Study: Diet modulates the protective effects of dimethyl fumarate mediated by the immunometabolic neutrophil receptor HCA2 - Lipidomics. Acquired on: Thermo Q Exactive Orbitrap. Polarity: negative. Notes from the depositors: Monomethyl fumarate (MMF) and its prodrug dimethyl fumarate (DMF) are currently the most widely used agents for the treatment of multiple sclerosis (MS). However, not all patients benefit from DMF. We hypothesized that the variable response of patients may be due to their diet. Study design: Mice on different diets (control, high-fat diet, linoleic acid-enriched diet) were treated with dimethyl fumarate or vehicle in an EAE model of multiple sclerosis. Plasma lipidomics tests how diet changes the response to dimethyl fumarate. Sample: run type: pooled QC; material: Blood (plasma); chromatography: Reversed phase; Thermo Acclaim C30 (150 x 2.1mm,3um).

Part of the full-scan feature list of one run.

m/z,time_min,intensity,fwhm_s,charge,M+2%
996.824,20.97,1.0e5,14,-,-
660.873,20.97,1.0e5,14,-,-
850.820,20.97,9.3e4,11,-,-
728.861,20.97,8.9e4,14,-,-
648.855,20.97,8.2e4,14,-,-
1010.840,20.97,7.5e4,14,-,-
918.808,20.97,7.0e4,14,-,-
946.837,20.97,6.9e4,11,1,41
512.879,20.97,6.9e4,14,-,-
1109.922,20.97,6.7e4,22,1,-
752.905,20.97,6.5e4,14,-,-
796.848,20.97,6.4e4,14,-,-
698.874,20.97,6.1e4,14,-,-
1064.813,20.97,5.6e4,14,-,-
820.892,20.97,5.5e4,14,-,-
636.829,20.97,5.1e4,11,-,-
568.841,20.97,5.1e4,17,-,-
766.861,20.97,5.1e4,11,-,-
986.796,20.97,4.9e4,14,-,-
1132.800,20.97,4.7e4,14,-,-
932.821,20.97,4.6e4,14,-,-
888.881,20.97,4.6e4,17,-,-
676.397,20.97,4.4e4,17,-,-
784.830,20.97,4.3e4,11,-,-
1000.811,20.97,4.3e4,14,-,-
834.850,20.97,4.2e4,14,-,-
700.912,20.97,4.2e4,17,-,-
1006.878,20.97,3.9e4,19,1,-
973.860,20.97,3.8e4,11,-,-
852.816,20.97,3.6e4,11,-,-
950.880,20.97,3.6e4,11,1,-
638.825,20.97,3.4e4,14,-,-
704.817,20.97,3.4e4,17,-,-
944.866,21.01,6.2e4,16,1,-
918.851,21.06,7.2e4,11,1,-
759.724,21.06,4.7e4,11,1,-
903.768,21.11,7.9e4,11,-,-
929.783,21.11,3.5e4,17,-,-
1191.924,21.15,6.0e4,17,1,35
635.636,21.15,3.5e4,69,1,-
1123.937,21.20,2.8e5,28,1,30
932.866,21.20,2.2e5,14,1,-
958.882,21.20,1.9e5,17,1,-
1097.921,21.20,7.8e4,22,1,24
527.447,21.20,6.6e4,14,-,-
1418.102,21.20,6.3e4,14,1,42
297.153,21.20,3.6e4,215,-,-
945.793,21.20,3.3e4,8,-,-
946.882,21.34,5.9e4,14,1,-
649.651,21.34,5.6e4,47,1,-
663.667,21.34,3.6e4,63,1,-
325.185,21.38,1.8e5,338,-,-
787.756,21.38,3.8e4,11,1,-
656.887,21.43,2.4e5,8,1,-
724.874,21.43,1.4e5,8,-,-
578.870,21.43,1.2e5,11,-,-
670.902,21.43,1.1e5,11,-,-
510.882,21.43,1.1e5,11,-,-
792.861,21.43,8.9e4,8,-,-
378.154,21.43,8.8e4,11,-,-
646.858,21.43,8.1e4,8,-,-
738.890,21.43,7.3e4,8,-,-
565.126,21.43,6.3e4,11,-,-
860.850,21.43,5.8e4,8,-,-
633.114,21.43,5.5e4,8,-,-
714.845,21.43,5.3e4,8,-,-
928.837,21.43,5.0e4,8,-,-
806.877,21.43,4.9e4,8,-,-
592.886,21.43,4.5e4,11,-,-
782.833,21.43,4.4e4,8,-,-
874.865,21.43,3.9e4,14,-,-
580.867,21.43,3.6e4,11,-,-
996.824,21.43,3.6e4,11,-,-
728.861,21.43,3.4e4,14,-,-
942.852,21.43,3.4e4,8,-,-
1486.164,21.48,1.6e5,17,1,60
960.895,21.48,7.6e4,30,1,-
352.854,21.61,8.8e4,11,-,-
366.869,21.61,7.9e4,11,-,-
438.098,21.61,6.6e4,11,-,-
571.850,21.61,4.8e4,11,-,-
420.841,21.61,4.7e4,11,-,-
677.683,21.61,4.6e4,64,1,-
366.906,21.61,4.4e4,17,-,-
686.426,21.61,4.0e4,11,-,-
428.070,21.61,3.8e4,11,-,-
434.857,21.61,3.4e4,17,-,-
714.458,21.61,3.4e4,17,1,-
705.714,21.66,3.7e4,61,-,-
1053.887,21.70,9.6e4,14,1,-
1554.228,21.70,8.5e4,17,1,70
724.874,21.75,6.3e5,12,1,-
602.914,21.75,4.5e5,12,1,-
792.861,21.75,4.1e5,12,1,-
670.902,21.75,3.5e5,12,1,-
534.927,21.75,3.4e5,14,1,-
738.890,21.75,3.1e5,12,-,-
578.870,21.75,3.0e5,12,-,-
646.858,21.75,3.0e5,12,1,30
806.877,21.75,2.5e5,12,1,-
714.845,21.75,2.5e5,12,1,34
860.850,21.75,2.4e5,12,1,-
510.882,21.75,2.2e5,12,1,31
782.833,21.75,1.9e5,12,-,-
928.837,21.75,1.7e5,12,1,-
874.866,21.75,1.6e5,12,-,-
384.936,21.75,1.2e5,12,-,-
316.948,21.75,1.2e5,12,-,-
942.853,21.75,1.2e5,12,1,-
673.877,21.75,1.2e5,17,-,-
850.820,21.75,1.2e5,12,-,-
605.889,21.75,1.2e5,14,-,-
592.886,21.75,1.2e5,12,-,-
728.861,21.75,1.1e5,12,-,-
660.873,21.75,1.1e5,12,-,-
580.867,21.75,1.1e5,12,-,-
996.825,21.75,1.0e5,12,-,-
537.901,21.75,9.9e4,14,-,-
565.126,21.75,9.7e4,14,1,-
616.930,21.75,9.7e4,12,-,-
918.808,21.75,9.6e4,12,-,-
796.848,21.75,9.6e4,12,-,-
497.139,21.75,9.4e4,14,1,-
315.042,21.75,8.9e4,183,-,-
864.836,21.75,8.4e4,12,-,-
378.154,21.75,8.3e4,14,-,-
698.874,21.75,8.1e4,12,-,-
1010.841,21.75,8.0e4,12,-,-
633.114,21.75,7.9e4,14,-,-
701.102,21.75,7.7e4,12,-,-
769.089,21.75,7.4e4,17,-,-
752.905,21.75,7.4e4,12,-,-
636.829,21.75,7.2e4,17,-,-
784.830,21.75,7.1e4,17,-,-
632.925,21.75,7.0e4,12,-,-
429.151,21.75,6.9e4,14,-,-
524.898,21.75,6.9e4,12,-,-
630.887,21.75,6.8e4,12,-,-
684.918,21.75,6.7e4,12,-,-
564.937,21.75,6.7e4,12,-,-
837.077,21.75,6.5e4,14,-,-
766.862,21.75,6.5e4,12,-,-
820.893,21.75,6.4e4,12,-,-
700.913,21.75,6.0e4,17,-,-
932.824,21.75,6.0e4,12,-,-
1064.812,21.75,6.0e4,12,-,-
548.942,21.75,5.9e4,12,-,-
986.796,21.75,5.8e4,12,-,-
568.841,21.75,5.6e4,12,-,-
704.817,21.75,5.0e4,12,-,-
442.894,21.75,4.8e4,12,-,-
956.868,21.75,4.6e4,14,-,-
834.850,21.75,4.4e4,14,-,-
638.826,21.75,4.3e4,12,-,-
888.881,21.75,4.2e4,12,-,-
1078.827,21.75,4.2e4,12,-,-
500.853,21.75,4.1e4,17,-,-
706.814,21.75,4.1e4,17,-,-
852.817,21.75,3.9e4,14,-,-
351.135,21.75,3.9e4,14,1,-
379.157,21.75,3.9e4,14,-,-
1054.784,21.75,3.7e4,12,-,-
1000.810,21.75,3.7e4,12,-,-
712.890,21.75,3.7e4,12,-,-
594.882,21.75,3.7e4,12,-,-
644.903,21.75,3.5e4,12,-,-
662.870,21.75,3.5e4,17,-,-
496.950,21.75,3.5e4,12,-,-
691.698,21.81,3.3e4,67,-,-
821.500,22.03,3.5e4,245,1,-
646.859,22.08,3.6e5,72,1,37
578.871,22.08,3.3e5,165,1,33
510.883,22.08,2.5e5,72,1,35
728.862,22.08,1.6e5,198,-,-
605.890,22.08,1.6e5,219,1,-
384.936,22.08,1.6e5,165,-,-
316.948,22.08,1.5e5,202,-,-
537.902,22.08,1.3e5,191,-,-
660.874,22.08,1.2e5,159,-,-
592.887,22.08,1.2e5,72,-,-
616.930,22.08,1.0e5,889,-,-
684.918,22.08,9.5e4,855,-,-
497.140,22.08,9.5e4,174,1,-
766.862,22.08,8.8e4,63,-,-
565.127,22.08,8.7e4,209,1,-
633.115,22.08,8.5e4,216,-,-
698.875,22.08,8.4e4,118,1,-
378.154,22.08,8.2e4,20,-,-
701.103,22.08,8.2e4,218,-,-
630.888,22.08,8.1e4,129,-,-
564.938,22.08,7.4e4,31,-,-
632.926,22.08,7.3e4,172,-,-
769.090,22.08,7.3e4,243,1,-
442.895,22.08,6.9e4,31,-,-
524.899,22.08,6.7e4,109,-,-
704.819,22.08,6.3e4,54,-,-
568.842,22.08,6.0e4,25,-,-
603.918,22.08,6.0e4,390,-,-
311.202,22.08,5.6e4,111,1,-
595.861,22.08,5.3e4,28,-,-
712.891,22.08,5.1e4,35,-,-
469.914,22.08,4.9e4,37,-,-
663.850,22.08,4.7e4,32,-,-
706.816,22.08,4.6e4,43,-,-
662.872,22.08,4.3e4,169,-,-
594.884,22.08,4.3e4,77,-,-
742.877,22.08,3.8e4,44,-,-
551.918,22.08,3.7e4,189,-,-
500.854,22.08,3.6e4,31,-,-
756.834,22.08,3.5e4,19,-,-
496.951,22.08,3.5e4,123,-,-
570.839,22.08,3.4e4,27,-,-
714.846,22.13,3.2e5,255,1,33
782.834,22.13,2.6e5,200,1,39
850.822,22.13,1.9e5,168,1,41
918.809,22.13,1.6e5,197,1,-
796.850,22.13,1.4e5,172,-,-
986.796,22.13,1.4e5,171,-,-
673.878,22.13,1.4e5,242,1,-
864.837,22.13,1.2e5,197,-,-
932.825,22.13,1.1e5,165,-,-
793.868,22.13,9.4e4,247,-,-
837.078,22.13,7.9e4,264,1,-
834.851,22.13,7.8e4,28,-,-
905.066,22.13,7.4e4,264,-,-
636.831,22.13,6.6e4,37,-,-
1068.798,22.13,6.3e4,261,-,-
782.915,22.13,6.2e4,193,-,-
755.882,22.13,6.1e4,94,-,-
700.914,22.13,6.0e4,146,-,-
973.055,22.13,5.9e4,169,-,-
772.807,22.13,5.7e4,34,-,-
619.905,22.13,5.6e4,208,-,-
768.902,22.13,5.4e4,100,1,-
850.904,22.13,5.3e4,243,-,-
798.847,22.13,5.0e4,126,-,-
730.860,22.13,4.9e4,57,-,-
687.893,22.13,4.9e4,255,-,-
875.872,22.13,4.7e4,348,-,-
970.828,22.13,4.6e4,40,-,-
1056.780,22.13,4.6e4,60,-,-
810.864,22.13,4.6e4,40,-,-
878.852,22.13,4.5e4,159,-,-
959.849,22.13,4.5e4,40,-,-
976.769,22.13,4.4e4,28,-,-
916.856,22.13,4.2e4,43,-,-
934.826,22.13,4.0e4,60,-,-
946.840,22.13,4.0e4,60,-,-
904.880,22.13,4.0e4,37,1,-
840.795,22.13,3.8e4,32,-,-
731.837,22.13,3.7e4,40,-,-
799.825,22.13,3.7e4,46,-,-
986.878,22.13,3.6e4,28,-,-
842.791,22.13,3.5e4,42,-,-
1038.818,22.13,3.5e4,38,-,-
891.859,22.18,4.7e4,46,-,-
918.891,22.18,3.8e4,76,-,-
780.879,22.27,4.8e4,132,-,-
836.890,22.27,4.5e4,131,-,-
1000.812,22.31,1.0e5,209,-,-
1054.782,22.31,8.5e4,255,1,-
809.853,22.31,8.2e4,265,-,-
1122.769,22.31,6.6e4,259,-,-
945.828,22.31,6.0e4,217,-,-
823.870,22.31,5.1e4,255,-,-
1013.817,22.31,5.0e4,69,1,27
1190.757,22.31,4.0e4,77,-,-
866.836,22.31,3.8e4,185,-,-
908.783,22.31,3.5e4,34,-,-
741.865,22.35,1.1e5,389,-,-
877.840,22.35,7.5e4,136,-,-
861.857,22.35,6.9e4,258,-,-
459.328,22.35,6.8e4,388,1,-
920.806,22.35,5.7e4,166,-,-
1136.786,22.35,5.4e4,196,1,43
902.840,22.35,5.4e4,63,1,-
988.792,22.35,4.9e4,179,-,-
677.402,22.35,4.7e4,13,-,-
848.867,22.35,4.5e4,120,-,-
666.369,22.35,4.4e4,10,1,-
760.493,22.35,4.4e4,10,1,-
788.524,22.35,4.3e4,13,-,-
1041.043,22.35,4.1e4,56,-,-
816.555,22.35,3.9e4,26,-,-
844.587,22.35,3.6e4,29,1,-
646.942,22.35,3.4e4,207,-,-
1082.813,22.40,3.4e4,237,-,-
676.398,23.04,1.2e5,7,1,-
704.430,23.04,9.0e4,7,-,-
648.367,23.04,8.1e4,7,-,-
742.490,23.04,5.5e4,7,-,-
658.396,23.04,5.5e4,14,-,-
676.398,23.19,1.6e5,8,1,33
686.427,23.19,1.4e5,10,1,-
704.430,23.19,1.3e5,7,1,35
714.458,23.19,9.8e4,10,1,-
648.367,23.19,9.4e4,7,-,-
732.461,23.19,8.7e4,7,-,-
658.396,23.19,7.3e4,8,1,-
742.490,23.19,6.7e4,10,1,-
760.492,23.19,6.4e4,10,1,-
770.521,23.19,6.1e4,10,-,-
438.099,23.19,5.0e4,11,-,-
788.524,23.19,4.7e4,7,-,-
1182.963,23.19,4.3e4,14,1,-
694.401,23.19,4.1e4,20,-,-
428.070,23.19,3.9e4,8,-,-
900.650,23.19,3.7e4,7,-,-
872.618,23.19,3.7e4,8,-,-
668.366,23.19,3.6e4,8,-,-
571.851,23.19,3.6e4,5,-,-
910.679,23.19,3.4e4,8,-,-
794.864,23.32,4.3e4,301,-,-
998.821,23.40,5.0e4,82,-,-
753.856,23.47,3.9e4,40,-,-
535.930,23.49,3.9e4,494,-,-
758.870,23.54,6.4e4,262,-,-
962.834,23.54,4.0e4,210,-,-
731.884,23.56,4.9e4,178,-,-
1032.814,23.67,3.3e4,146,1,-
772.886,23.72,3.4e4,192,-,-
1066.807,23.85,3.4e4,218,-,-
957.818,23.87,3.7e4,112,-,-
638.338,23.89,4.3e4,11,-,-
760.864,24.02,3.5e4,179,-,-
690.883,24.11,4.9e4,232,-,-
840.874,24.11,4.5e4,123,-,-
1154.929,24.19,5.4e4,10,-,-
1211.995,24.19,3.4e4,191,-,-
894.845,24.23,4.3e4,210,-,-
826.858,24.28,5.3e4,158,-,-
1003.833,24.28,4.5e4,15,-,-
1037.827,24.28,4.4e4,25,-,-
1105.815,24.32,3.5e4,164,-,-
1081.803,24.40,4.2e4,153,-,-
1098.808,24.40,3.6e4,84,-,-
1030.822,24.43,3.8e4,151,-,-
833.864,24.45,4.8e4,118,-,-
697.889,24.50,3.7e4,73,-,-
1071.822,24.62,3.8e4,31,-,-
1095.822,24.71,3.5e4,211,-,-
1204.774,24.74,4.6e4,201,-,-
1164.958,24.83,6.0e4,280,-,-
1221.019,24.92,5.7e4,75,-,-
862.849,25.04,4.1e4,185,-,-
930.835,25.04,3.7e4,253,-,-
1027.834,25.32,3.5e4,287,-,-
1272.761,25.39,3.8e4,239,-,-
935.845,25.46,4.0e4,32,-,-
702.877,25.62,4.2e4,21,-,-
634.889,25.62,3.9e4,24,-,-
566.901,25.62,3.8e4,15,-,-
908.861,25.71,3.5e4,25,-,-
1250.053,25.79,4.5e4,202,-,-
1126.897,25.79,4.4e4,51,-,-
1109.897,25.79,4.0e4,133,-,-
901.852,25.83,4.6e4,31,-,-
1202.784,25.83,3.4e4,28,-,-
1249.049,26.11,4.6e4,46,-,-
1136.925,26.16,6.5e4,21,-,-
1193.992,26.16,5.0e4,163,-,-
888.599,26.16,3.7e4,147,1,-
662.418,26.16,3.6e4,19,-,-
1217.778,26.18,3.6e4,18,1,-
696.397,26.36,4.4e4,25,-,-
640.334,26.38,3.6e4,47,-,-
634.889,26.43,4.0e4,15,-,-
702.877,26.43,3.9e4,15,-,-
668.366,26.48,5.5e4,39,-,-
1222.021,26.50,5.5e4,38,-,-
672.446,26.50,5.1e4,28,1,-
1165.958,26.50,4.6e4,40,1,-
724.429,26.50,3.5e4,35,-,-
1155.931,26.53,4.1e4,16,1,-
1277.082,26.53,4.1e4,55,1,-
1184.961,26.53,3.7e4,18,-,-
1127.900,26.53,3.4e4,229,1,-
1305.113,26.55,3.6e4,124,1,74
901.852,26.64,5.0e4,15,-,-
997.831,26.86,5.3e4,339,-,-
1137.929,26.89,5.5e4,59,-,-
1139.808,27.21,3.4e4,28,-,-
1265.984,27.21,3.4e4,19,-,-
1071.823,27.25,4.2e4,15,-,-
765.875,27.28,5.2e4,11,-,-
1037.826,27.28,4.1e4,79,-,-
935.845,27.30,4.2e4,95,-,-
566.901,27.35,3.6e4,47,-,-
1149.791,27.37,3.7e4,461,-,-
1201.786,27.55,3.5e4,120,-,-
1071.822,27.70,4.0e4,32,-,-
1046.748,27.80,3.8e4,215,-,-
867.857,27.91,4.3e4,43,-,-
1003.833,27.91,3.6e4,22,-,-
1066.807,27.95,3.6e4,107,-,-
1105.813,28.52,3.5e4,149,-,-
1192.989,28.63,6.4e4,19,-,-
1210.991,28.65,3.4e4,23,-,-
566.901,28.85,4.6e4,11,-,-
634.889,28.85,3.8e4,11,-,-
